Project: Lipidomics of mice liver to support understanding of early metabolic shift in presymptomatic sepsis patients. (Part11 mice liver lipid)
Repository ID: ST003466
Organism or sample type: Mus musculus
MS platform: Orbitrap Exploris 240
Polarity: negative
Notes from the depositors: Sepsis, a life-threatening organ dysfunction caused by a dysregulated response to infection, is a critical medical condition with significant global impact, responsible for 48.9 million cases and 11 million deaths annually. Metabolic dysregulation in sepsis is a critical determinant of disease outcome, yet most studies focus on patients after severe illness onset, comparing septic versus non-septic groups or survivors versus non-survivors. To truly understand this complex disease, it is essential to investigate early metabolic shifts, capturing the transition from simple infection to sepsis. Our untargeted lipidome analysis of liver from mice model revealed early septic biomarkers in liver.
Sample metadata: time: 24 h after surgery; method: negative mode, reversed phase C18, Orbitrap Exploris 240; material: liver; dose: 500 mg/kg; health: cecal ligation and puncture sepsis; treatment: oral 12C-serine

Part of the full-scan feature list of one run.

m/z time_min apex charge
852.527 13.27 1.0e5 -
467.190 13.27 7.0e4 -
1060.502 13.27 6.8e4 -
778.575 13.27 6.6e4 -
879.545 13.27 6.4e4 -
543.224 13.27 6.2e4 -
502.138 13.28 1.5e5 1
885.631 13.28 1.4e5 1
1030.187 13.28 1.2e5 1
1163.216 13.28 1.0e5 -
1161.218 13.28 6.0e4 -
852.656 13.29 1.8e5 1
842.628 13.29 1.1e5 -
857.674 13.29 7.8e4 1
607.328 13.31 3.3e5 -
263.889 13.31 7.8e4 -
678.556 13.32 7.9e4 -
1482.905 13.33 9.1e4 1
688.589 13.34 1.1e5 1
677.544 13.35 7.4e4 -
609.557 13.36 2.0e5 1
612.557 13.36 1.3e5 -
599.528 13.36 1.0e5 1
626.547 13.36 9.5e4 -
602.528 13.36 7.3e4 -
1088.156 13.37 1.8e5 1
846.622 13.37 9.3e4 1
598.854 13.37 6.8e4 -
797.588 13.37 6.5e4 -
1015.197 13.38 1.3e5 -
838.557 13.38 1.1e5 -
1291.167 13.38 7.7e4 -
1211.750 13.38 6.9e4 1
792.612 13.38 6.2e4 -
1085.140 13.39 1.8e5 1
1118.208 13.39 1.7e5 -
1230.205 13.39 1.7e5 -
300.902 13.39 1.5e5 -
1175.180 13.39 1.5e5 -
1084.143 13.39 1.4e5 -
1232.198 13.39 1.3e5 1
828.589 13.39 9.9e4 -
936.112 13.39 7.2e4 1
370.886 13.39 6.9e4 -
846.563 13.39 6.9e4 -
355.158 13.39 6.0e4 -
802.575 13.40 3.6e5 1
1139.154 13.40 3.3e5 1
1063.137 13.40 1.9e5 1
1090.156 13.40 1.6e5 1
1061.138 13.40 1.5e5 1
1179.194 13.40 1.1e5 -
870.560 13.40 7.2e4 -
512.166 13.40 6.2e4 -
1020.221 13.41 1.2e5 1
204.940 13.41 6.9e4 -
951.234 13.42 3.0e5 1
712.837 13.42 8.6e4 -
955.232 13.42 8.3e4 -
395.908 13.44 7.0e4 -
316.948 13.45 1.9e5 -
504.864 13.45 9.6e4 -
1016.198 13.45 5.9e4 -
692.340 13.46 2.0e5 1
294.953 13.46 9.9e4 -
508.876 13.47 2.1e5 -
368.889 13.47 2.0e5 -
624.557 13.47 1.5e5 -
452.922 13.47 1.1e5 -
424.911 13.47 9.1e4 -
1125.177 13.47 6.6e4 -
879.142 13.48 2.0e5 -
805.104 13.48 1.3e5 1
971.190 13.48 1.3e5 -
436.877 13.48 1.2e5 -
893.157 13.48 1.2e5 -
650.573 13.48 1.2e5 1
614.528 13.48 9.3e4 -
641.547 13.48 9.0e4 -
1100.089 13.48 8.4e4 1
640.543 13.48 8.1e4 -
1039.198 13.48 7.1e4 -
446.905 13.49 2.3e5 -
306.919 13.49 1.4e5 -
1102.087 13.49 1.1e5 1
566.835 13.49 1.1e5 -
634.822 13.49 8.0e4 -
384.935 13.50 1.1e5 -
1161.733 13.50 5.9e4 -
235.926 13.51 2.2e5 -
205.840 13.51 1.6e5 -
207.837 13.51 1.6e5 -
261.892 13.51 1.3e5 -
229.920 13.51 1.1e5 -
239.949 13.51 7.9e4 -
217.866 13.51 7.7e4 -
209.834 13.51 7.1e4 -
514.893 13.52 1.9e5 -
964.211 13.52 1.5e5 -
907.226 13.52 1.1e5 1
817.177 13.52 1.0e5 1
560.886 13.52 6.1e4 -
238.932 13.53 1.4e5 -
582.880 13.53 1.4e5 -
906.229 13.53 1.1e5 -
362.941 13.53 1.0e5 -
905.228 13.53 9.0e4 -
593.122 13.53 8.2e4 -
650.867 13.53 7.5e4 -
971.222 13.53 6.5e4 -
745.138 13.53 5.9e4 1
728.559 13.54 1.4e5 1
572.851 13.54 7.7e4 -
1120.142 13.56 1.5e5 -
1006.168 13.56 1.4e5 -
803.105 13.57 2.3e5 -
804.107 13.57 2.2e5 1
894.157 13.57 1.7e5 -
1154.188 13.57 1.2e5 -
1127.181 13.57 8.4e4 -
495.221 13.57 6.3e4 -
1123.606 13.58 3.4e5 1
676.589 13.58 2.3e5 -
895.154 13.58 1.7e5 -
1191.592 13.58 1.6e5 -
893.154 13.58 1.5e5 -
207.976 13.58 1.5e5 -
1045.595 13.58 1.4e5 -
204.974 13.58 9.5e4 -
203.074 13.59 3.5e5 -
942.648 13.59 2.9e5 1
983.617 13.59 2.9e5 1
941.637 13.59 2.6e5 -
909.636 13.59 2.6e5 1
1010.633 13.59 2.4e5 -
973.647 13.59 2.2e5 -
1253.150 13.59 2.1e5 -
1129.624 13.59 1.9e5 -
1113.579 13.59 1.7e5 -
1078.620 13.59 1.2e5 -
1002.599 13.59 1.1e5 -
1041.635 13.59 1.1e5 -
1119.592 13.59 1.0e5 -
1300.168 13.60 3.4e5 1
201.071 13.60 3.4e5 -
1293.235 13.60 3.1e5 1
1254.148 13.60 2.9e5 1
492.362 13.60 2.7e5 -
1257.144 13.60 2.3e5 -
1009.623 13.60 2.2e5 -
1299.169 13.60 2.0e5 -
971.654 13.60 1.8e5 1
227.496 13.60 1.7e5 -
973.587 13.60 9.9e4 -
1187.750 13.61 3.1e5 1
387.097 13.61 2.8e5 -
1097.591 13.61 2.2e5 1
945.641 13.61 1.8e5 -
1086.129 13.61 1.6e5 1
931.616 13.61 1.6e5 -
1286.281 13.61 1.5e5 1
1085.128 13.61 1.4e5 -
1103.609 13.61 1.3e5 -
999.604 13.61 1.2e5 -
1186.266 13.61 1.1e5 -
889.617 13.62 3.6e5 1
1029.604 13.62 3.3e5 1
1252.149 13.62 1.6e5 -
883.620 13.62 1.5e5 -
593.122 13.62 1.5e5 -
1051.604 13.62 1.3e5 1
1188.264 13.62 1.2e5 -
306.937 13.62 9.6e4 -
974.649 13.62 9.2e4 -
1035.622 13.63 3.2e5 1
860.639 13.63 2.7e5 1
1176.184 13.63 2.4e5 1
1229.207 13.63 1.7e5 1
905.228 13.63 1.2e5 -
943.204 13.63 1.1e5 -
657.512 13.64 3.3e5 1
957.604 13.64 1.8e5 -
1165.579 13.64 1.4e5 -
495.221 13.64 1.0e5 -
959.603 13.64 9.4e4 -
449.312 13.64 7.3e4 -
1099.194 13.64 6.9e4 -
725.499 13.65 2.1e5 1
1153.187 13.65 1.5e5 1
1151.189 13.65 1.2e5 1
254.957 13.65 6.3e4 -
607.328 13.66 3.5e5 1
1161.231 13.66 1.1e5 1
249.978 13.68 2.8e5 -
754.357 13.68 2.3e5 -
235.926 13.68 2.3e5 -
756.353 13.68 1.9e5 -
219.845 13.68 1.9e5 -
261.892 13.68 1.6e5 -
221.842 13.68 1.3e5 -
